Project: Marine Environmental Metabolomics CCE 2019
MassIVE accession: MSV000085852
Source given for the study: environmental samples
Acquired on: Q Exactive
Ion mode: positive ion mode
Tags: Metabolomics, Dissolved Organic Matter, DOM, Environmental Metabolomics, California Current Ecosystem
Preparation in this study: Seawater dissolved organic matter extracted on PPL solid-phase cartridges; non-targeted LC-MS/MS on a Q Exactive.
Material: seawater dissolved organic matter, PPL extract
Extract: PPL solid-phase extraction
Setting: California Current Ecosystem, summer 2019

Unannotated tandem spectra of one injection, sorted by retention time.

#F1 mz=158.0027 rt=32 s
78.998 21.3, 97.008 58.9, 106.992 89.8, 125.003 100.0

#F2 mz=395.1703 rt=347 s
229.122 78.6, 257.116 74.1, 271.133 78.9, 299.128 70.0, 317.139 93.1, 331.154 77.6, 363.153 69.7, 377.161 97.4, 378.160 80.6, 395.174 100.0

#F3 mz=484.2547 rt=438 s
311.128 63.4, 329.138 75.3, 343.155 62.4, 357.133 68.5, 371.147 59.7, 389.159 97.3, 417.150 100.0, 435.164 88.0, 449.174 90.5, 467.190 61.7

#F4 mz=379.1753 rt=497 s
157.101 40.9, 227.107 51.4, 241.122 68.3, 259.133 53.5, 269.118 41.9, 287.128 61.4, 301.144 62.4, 319.155 47.2, 347.149 42.8, 379.174 100.0

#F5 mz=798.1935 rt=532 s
85.029 14.1, 103.039 6.6, 113.024 100.0, 243.050 15.6

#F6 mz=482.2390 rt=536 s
105.070 58.3, 119.086 55.5, 145.102 64.9, 355.153 55.9, 369.170 71.1, 373.165 54.0, 387.178 68.4, 415.170 74.7, 433.185 100.0, 447.197 88.9

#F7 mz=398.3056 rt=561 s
226.159 10.7, 289.144 8.4, 303.159 7.0, 317.210 6.8, 331.154 7.3, 349.165 10.4, 363.179 6.7, 363.218 10.5, 381.191 6.8, 398.306 100.0

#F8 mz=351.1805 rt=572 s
83.050 84.1, 149.096 77.5, 167.071 89.6, 213.127 66.7, 251.127 100.0, 259.133 54.7, 273.149 65.1, 301.144 77.9, 319.155 53.2, 351.184 64.6

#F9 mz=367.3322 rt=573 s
85.102 41.3, 107.086 49.2, 145.102 39.9, 173.097 39.1, 183.186 59.3, 275.130 40.4, 293.176 80.2, 317.175 43.1, 349.323 45.3, 367.332 100.0

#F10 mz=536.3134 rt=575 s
93.071 11.5, 95.050 11.4, 105.070 14.0, 107.086 14.9, 109.066 10.2, 109.102 10.5, 119.086 13.0, 121.102 12.1, 133.101 12.9, 536.317 100.0
